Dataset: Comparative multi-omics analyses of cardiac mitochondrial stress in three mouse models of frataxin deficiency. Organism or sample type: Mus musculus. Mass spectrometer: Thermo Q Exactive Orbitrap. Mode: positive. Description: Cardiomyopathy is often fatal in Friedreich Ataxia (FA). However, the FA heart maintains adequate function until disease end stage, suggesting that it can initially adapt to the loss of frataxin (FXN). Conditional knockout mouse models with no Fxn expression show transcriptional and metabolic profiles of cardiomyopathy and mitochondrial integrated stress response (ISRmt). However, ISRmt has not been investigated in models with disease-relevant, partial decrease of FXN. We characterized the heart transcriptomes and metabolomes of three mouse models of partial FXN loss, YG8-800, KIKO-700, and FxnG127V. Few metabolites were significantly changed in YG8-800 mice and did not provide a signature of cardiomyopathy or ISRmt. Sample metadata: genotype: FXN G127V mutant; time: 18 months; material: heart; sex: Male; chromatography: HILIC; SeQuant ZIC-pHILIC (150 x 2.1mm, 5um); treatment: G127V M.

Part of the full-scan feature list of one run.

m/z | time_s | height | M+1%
140.143 | 202 | 2.2e4 | -
127.061 | 203 | 2.4e4 | -
206.190 | 204 | 4.1e4 | -
360.033 | 204 | 3.2e4 | -
164.107 | 204 | 2.5e4 | -
156.113 | 204 | 2.4e4 | -
124.052 | 206 | 1.4e5 | -
164.082 | 206 | 1.1e5 | -
119.060 | 206 | 7.7e4 | -
151.050 | 206 | 2.6e4 | -
151.062 | 207 | 2.7e4 | -
181.097 | 207 | 2.6e4 | -
123.051 | 208 | 1.5e5 | -
123.059 | 208 | 1.2e5 | -
515.008 | 208 | 2.4e4 | -
114.062 | 210 | 4.9e4 | -
114.070 | 211 | 4.3e4 | -
328.223 | 211 | 2.4e4 | -
833.241 | 211 | 2.4e4 | -
147.113 | 211 | 2.3e4 | -
204.087 | 211 | 2.2e4 | -
177.095 | 212 | 2.3e4 | -
175.048 | 214 | 5.5e4 | -
220.064 | 214 | 5.3e4 | -
152.022 | 214 | 3.9e4 | -
186.995 | 215 | 1.5e5 | -
202.180 | 215 | 1.2e5 | -
177.066 | 215 | 8.5e4 | -
393.298 | 215 | 6.3e4 | -
284.972 | 215 | 4.2e4 | -
136.039 | 215 | 3.1e4 | -
215.125 | 215 | 2.7e4 | -
271.166 | 215 | 2.7e4 | -
79.041 | 215 | 2.6e4 | -
150.066 | 215 | 2.6e4 | -
124.052 | 216 | 9.8e4 | -
172.040 | 216 | 8.2e4 | -
316.212 | 216 | 5.5e4 | -
339.055 | 216 | 3.9e4 | -
154.069 | 216 | 3.4e4 | -
178.036 | 216 | 2.4e4 | -
196.993 | 219 | 4.9e4 | -
120.966 | 219 | 2.3e4 | -
154.086 | 220 | 4.3e4 | -
222.097 | 220 | 3.2e4 | -
150.058 | 221 | 1.1e5 | -
192.175 | 221 | 7.7e4 | -
170.092 | 221 | 2.4e4 | -
96.044 | 224 | 1.8e5 | -
167.093 | 225 | 7.0e4 | -
122.547 | 225 | 6.4e4 | -
214.984 | 225 | 3.1e4 | -
154.097 | 227 | 4.0e4 | -
114.062 | 228 | 4.1e4 | -
208.118 | 231 | 3.2e4 | -
133.076 | 231 | 2.8e4 | -
220.133 | 232 | 8.8e4 | -
150.091 | 232 | 8.5e4 | -
126.128 | 233 | 5.6e4 | -
148.097 | 236 | 1.0e5 | -
402.233 | 237 | 2.8e4 | -
123.941 | 237 | 2.5e4 | -
222.116 | 239 | 3.4e4 | -
250.093 | 240 | 1.6e5 | -
183.010 | 240 | 2.2e4 | -
193.109 | 241 | 4.8e4 | -
164.092 | 245 | 1.2e5 | -
178.159 | 245 | 5.5e4 | -
250.903 | 247 | 2.7e4 | -
192.138 | 248 | 2.3e4 | -
104.992 | 249 | 2.9e5 | -
146.118 | 249 | 2.4e5 | -
222.185 | 249 | 1.1e5 | 16
74.071 | 249 | 4.6e4 | -
120.966 | 249 | 2.9e4 | -
202.969 | 249 | 2.7e4 | -
82.042 | 249 | 2.4e4 | -
86.024 | 251 | 2.6e4 | -
223.884 | 252 | 2.2e4 | -
259.173 | 255 | 3.3e4 | -
102.034 | 255 | 2.4e4 | -
281.971 | 256 | 3.4e4 | -
188.092 | 257 | 5.3e4 | -
188.143 | 257 | 4.0e4 | -
266.211 | 257 | 3.7e4 | -
158.190 | 257 | 2.3e4 | -
114.063 | 259 | 4.1e4 | -
214.943 | 259 | 2.8e4 | -
258.170 | 260 | 2.1e5 | -
192.945 | 260 | 4.5e4 | -
148.993 | 261 | 1.1e5 | -
305.215 | 261 | 7.5e4 | -
165.926 | 261 | 4.6e4 | -
319.055 | 263 | 2.4e4 | -
114.069 | 268 | 1.3e5 | -
83.062 | 268 | 9.7e4 | -
174.149 | 268 | 7.7e4 | -
208.170 | 268 | 5.3e4 | -
114.062 | 268 | 4.4e4 | -
515.008 | 268 | 2.3e4 | -
